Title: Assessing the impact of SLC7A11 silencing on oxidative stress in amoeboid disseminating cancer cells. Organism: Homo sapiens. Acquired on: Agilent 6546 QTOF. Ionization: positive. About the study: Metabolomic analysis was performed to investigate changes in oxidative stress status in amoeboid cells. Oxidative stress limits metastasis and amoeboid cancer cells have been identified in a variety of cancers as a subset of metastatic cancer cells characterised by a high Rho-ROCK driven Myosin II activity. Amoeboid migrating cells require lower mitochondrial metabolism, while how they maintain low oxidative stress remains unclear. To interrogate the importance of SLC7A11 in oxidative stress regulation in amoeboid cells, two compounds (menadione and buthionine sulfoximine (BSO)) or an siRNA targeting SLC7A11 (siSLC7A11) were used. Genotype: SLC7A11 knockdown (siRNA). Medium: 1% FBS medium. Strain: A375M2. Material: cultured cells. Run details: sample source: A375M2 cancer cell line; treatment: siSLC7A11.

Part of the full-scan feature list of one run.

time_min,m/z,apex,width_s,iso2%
11.22,120.080,7.5e3,5,-
11.22,275.104,7.5e3,4,-
11.22,1032.824,6.2e3,7,-
11.22,1026.840,6.1e3,6,-
11.22,1031.909,5.7e3,5,-
11.22,1024.493,5.6e3,7,-
11.22,980.841,5.2e3,7,-
11.24,218.938,8.7e3,26,-
11.24,1041.277,6.7e3,5,-
11.24,1092.243,5.7e3,6,-
11.24,1092.064,5.4e3,5,-
11.24,1038.624,5.4e3,13,-
11.26,1024.675,7.1e3,9,-
11.26,1031.448,6.1e3,13,-
11.27,1031.509,8.8e3,8,-
11.27,174.057,8.5e3,4,-
11.27,1038.676,6.2e3,8,-
11.27,1034.457,5.5e3,4,-
11.29,353.113,1.2e4,9,-
11.29,386.128,1.0e4,5,-
11.29,1092.299,5.9e3,8,-
11.29,1029.167,5.6e3,6,-
11.31,1032.611,6.5e3,7,-
11.31,396.892,5.7e3,10,-
11.32,1024.620,6.9e3,7,-
11.32,1062.940,6.3e3,7,-
11.32,295.149,5.2e3,11,-
11.34,360.198,1.5e4,4,-
11.34,118.064,7.8e3,4,-
11.34,1062.858,7.5e3,5,-
11.34,1060.946,7.1e3,6,-
11.34,979.640,6.2e3,10,-
11.34,374.913,6.2e3,8,-
11.34,1062.773,6.1e3,6,-
11.34,979.483,5.9e3,10,-
11.34,1061.101,5.7e3,4,-
11.34,1061.201,5.4e3,7,-
11.34,1064.605,5.3e3,7,-
11.34,982.794,5.2e3,5,-
11.34,1064.526,5.2e3,5,-
11.36,352.123,1.7e4,4,-
11.36,146.058,1.2e4,4,-
11.36,132.079,1.2e4,4,-
11.36,1159.295,7.7e3,7,-
11.36,144.079,7.2e3,4,-
11.36,979.409,6.8e3,9,-
11.36,1062.695,6.7e3,4,-
11.36,109.942,6.1e3,20,-
11.36,1061.112,5.8e3,5,-
11.36,396.896,5.3e3,17,-
11.36,1021.995,5.2e3,7,-
11.37,610.802,8.7e3,32,-
11.37,376.890,8.3e3,19,-
11.37,252.863,5.7e3,10,-
11.37,394.848,5.6e3,11,-
11.37,218.908,5.4e3,9,-
11.37,440.857,5.4e3,14,-
11.37,670.732,5.3e3,7,-
11.39,298.868,1.3e4,38,-
11.39,218.887,1.3e4,23,-
11.39,242.915,1.2e4,12,-
11.39,258.880,1.1e4,14,-
11.39,282.890,7.7e3,17,-
11.39,126.935,7.4e3,28,-
11.39,648.750,6.7e3,8,-
11.39,632.784,6.6e3,29,-
11.39,304.884,6.0e3,10,-
11.39,462.840,5.2e3,6,-
11.41,566.841,1.8e4,12,-
11.41,434.841,1.8e4,18,-
11.41,140.949,1.3e4,19,-
11.41,456.823,1.2e4,11,-
11.41,202.922,1.0e4,31,-
11.41,604.787,8.8e3,21,-
11.41,264.896,8.6e3,8,-
11.41,136.930,7.7e3,25,-
11.41,626.768,6.9e3,22,-
11.41,418.876,6.6e3,27,-
11.41,654.766,5.2e3,9,-
11.42,372.868,1.3e4,12,-
11.42,374.902,1.2e4,136,-
11.42,588.818,9.4e3,22,-
11.42,450.807,9.2e3,23,-
11.42,326.866,7.4e3,8,-
11.42,410.815,7.3e3,10,-
11.42,102.942,6.0e3,10,-
11.42,396.883,5.9e3,7,-
11.44,313.117,1.1e4,7,-
11.44,239.965,9.1e3,27,-
11.44,352.932,6.8e3,10,-
11.46,117.930,8.1e3,35,-
11.47,596.008,1.0e4,5,-
11.47,749.990,9.7e3,5,-
11.47,580.040,8.0e3,4,-
11.47,136.041,7.9e3,4,-
11.47,536.080,7.5e3,5,-
11.47,771.970,6.5e3,4,-
11.47,558.055,6.4e3,4,-
11.47,229.139,6.0e3,5,-
11.49,169.095,2.5e4,6,-
